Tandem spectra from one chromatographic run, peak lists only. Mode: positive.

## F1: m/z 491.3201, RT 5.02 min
120.0796: 14
128.0711: 13
130.0661: 8
185.1651: 8
213.1579: 10
261.1544: 8
313.2038: 8
345.1439: 7
474.3565: 100
475.3614: 29

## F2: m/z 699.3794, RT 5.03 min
120.0828: 11
133.0874: 18
175.0929: 9
201.1181: 9
217.1109: 14
261.1267: 12
349.1824: 9
696.3651: 12
697.3723: 10
699.3762: 100

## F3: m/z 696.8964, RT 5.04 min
110.0735: 81
137.0581: 55
177.1143: 100
199.0993: 52
222.1368: 54
305.1545: 56
437.2345: 59
481.2627: 56
525.2873: 57
694.3458: 54

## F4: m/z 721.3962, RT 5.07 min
130.0667: 11
133.0860: 16
261.1250: 14
343.1593: 12
615.3525: 11
718.3790: 25
718.8801: 17
719.3857: 11
719.8806: 11
721.3913: 100

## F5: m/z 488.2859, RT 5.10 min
178.0981: 24
184.1065: 16
196.1078: 100
197.1111: 16
265.1509: 13
345.1424: 19
361.1866: 22
474.3580: 27
486.2634: 13
488.2823: 16

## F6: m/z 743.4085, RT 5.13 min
177.1093: 15
257.1203: 18
303.1672: 14
334.1674: 13
349.1923: 18
363.1684: 17
370.2126: 16
468.2769: 13
741.3832: 33
743.4071: 100

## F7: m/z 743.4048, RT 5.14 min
133.0855: 21
136.0733: 14
167.0793: 13
457.1446: 13
465.2869: 13
471.2661: 15
569.3162: 13
740.8878: 21
741.3257: 19
743.4052: 100

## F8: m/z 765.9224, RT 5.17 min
177.1153: 33
244.1286: 39
329.1539: 44
344.1758: 30
421.1825: 35
447.1529: 36
475.3596: 32
762.3969: 54
763.4031: 48
765.9247: 100

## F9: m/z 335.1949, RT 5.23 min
107.0724: 11
136.0750: 21
151.0981: 9
210.1127: 100
211.1163: 8
229.0391: 12
233.1140: 14
274.2078: 7
319.2365: 7
333.1592: 7

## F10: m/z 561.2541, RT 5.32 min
161.1312: 21
180.1034: 29
255.2120: 42
256.2128: 22
363.0585: 27
423.0803: 100
424.0886: 24
441.0989: 72
471.2273: 28
561.2473: 38

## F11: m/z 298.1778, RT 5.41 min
126.0913: 35
166.0859: 74
178.0855: 37
180.1015: 42
211.1227: 46
212.1301: 28
213.1371: 49
225.1373: 27
272.1518: 27
285.1587: 100

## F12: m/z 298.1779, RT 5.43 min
126.0916: 35
166.0862: 84
178.0865: 39
180.1011: 48
212.1309: 37
213.1371: 50
225.1394: 35
271.1418: 36
272.1486: 33
285.1585: 100

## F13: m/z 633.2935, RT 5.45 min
233.0604: 15
345.1679: 13
345.1884: 14
383.1250: 23
384.1319: 21
401.1390: 37
470.2643: 16
508.2105: 100
509.2181: 23
633.2953: 25

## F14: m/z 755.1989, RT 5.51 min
215.1397: 10
229.1532: 6
261.1105: 4
343.1413: 5
432.0739: 5
447.1064: 100
448.1113: 33
449.1126: 20
555.2981: 5
753.2881: 5

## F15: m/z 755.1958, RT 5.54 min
110.0755: 7
184.0607: 7
432.1194: 7
447.1056: 100
447.2152: 8
448.1140: 20
469.2118: 7
524.6769: 8
639.3024: 8
755.1955: 9

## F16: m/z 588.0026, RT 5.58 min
120.0801: 11
129.1004: 13
159.0872: 10
227.1048: 16
279.1638: 10
297.1219: 15
299.1740: 100
300.1799: 17
464.2126: 32
465.2180: 23

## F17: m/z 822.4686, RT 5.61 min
120.0790: 24
215.1373: 100
233.1634: 57
234.1607: 24
261.1587: 100
262.1641: 25
302.1671: 28
374.2419: 68
608.3410: 40
609.3376: 21

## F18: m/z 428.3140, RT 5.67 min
126.0909: 30
128.0717: 25
180.0959: 29
265.1242: 33
273.2227: 21
289.1627: 22
338.2558: 23
344.1710: 21
426.2936: 36
428.3096: 100

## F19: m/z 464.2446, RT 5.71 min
129.1056: 28
161.1009: 33
161.1311: 52
181.0497: 100
254.1169: 36
271.2065: 31
273.2189: 58
426.2887: 36
444.3044: 66
464.2390: 34

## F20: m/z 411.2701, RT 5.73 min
120.0777: 16
181.0901: 12
197.0902: 11
228.1732: 10
263.1087: 12
351.2552: 14
391.2437: 13
409.2571: 20
409.2624: 10
411.2700: 100

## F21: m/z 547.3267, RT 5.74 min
164.0697: 11
255.1497: 13
272.1505: 47
273.1550: 19
297.1576: 44
298.1652: 100
299.1681: 44
422.2423: 68
423.2467: 29
547.3282: 57

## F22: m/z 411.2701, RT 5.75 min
120.0799: 11
162.0974: 9
258.0455: 9
263.0794: 15
281.0899: 10
331.2116: 9
341.2459: 10
351.2526: 23
409.2509: 9
411.2708: 100

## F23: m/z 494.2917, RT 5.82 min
184.0970: 15
215.1399: 15
328.0833: 17
358.2108: 17
368.3229: 18
396.3242: 32
414.3337: 100
415.3367: 55
492.2150: 14
494.2909: 55

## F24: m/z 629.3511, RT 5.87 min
126.0927: 20
166.0867: 28
180.1045: 23
303.1686: 100
304.1722: 23
321.1819: 33
330.1497: 20
337.1248: 21
360.1734: 18
597.2851: 17

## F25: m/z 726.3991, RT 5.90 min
169.1324: 34
197.1275: 59
199.1065: 47
227.1024: 100
296.1966: 41
298.1774: 34
326.1705: 40
472.2909: 32
475.2261: 37
583.3190: 54

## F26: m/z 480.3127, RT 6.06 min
169.1059: 11
269.1867: 13
287.2023: 26
295.1970: 11
345.2060: 12
382.3467: 100
383.3467: 48
383.3868: 12
400.3531: 11
480.3109: 10

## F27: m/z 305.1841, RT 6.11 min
130.0432: 18
130.0863: 17
147.1143: 21
148.0730: 17
164.0710: 27
166.0824: 21
180.1017: 100
181.1056: 21
183.0346: 19
252.9935: 17

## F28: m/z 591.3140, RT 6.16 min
297.1232: 22
299.1368: 33
348.2099: 11
464.2164: 55
465.2203: 34
466.2299: 100
467.2297: 27
468.2448: 11
589.2985: 16
591.3152: 31

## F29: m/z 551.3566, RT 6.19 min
299.1721: 22
300.1816: 66
301.1887: 78
302.1919: 10
424.2557: 9
425.2611: 12
426.2741: 100
427.2746: 21
549.3417: 22
551.3564: 53

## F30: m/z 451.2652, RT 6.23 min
137.0238: 19
144.0817: 19
181.0490: 56
211.1468: 15
213.1611: 13
349.2338: 66
350.2344: 19
373.2325: 18
391.2370: 16
451.2656: 100

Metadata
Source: Homo sapiens
Instrument: maXis
Study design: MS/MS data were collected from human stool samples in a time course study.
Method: maXis instrument, MS/MS
Material: stool
Dataset: Human Stool Study from Human Stool
Repository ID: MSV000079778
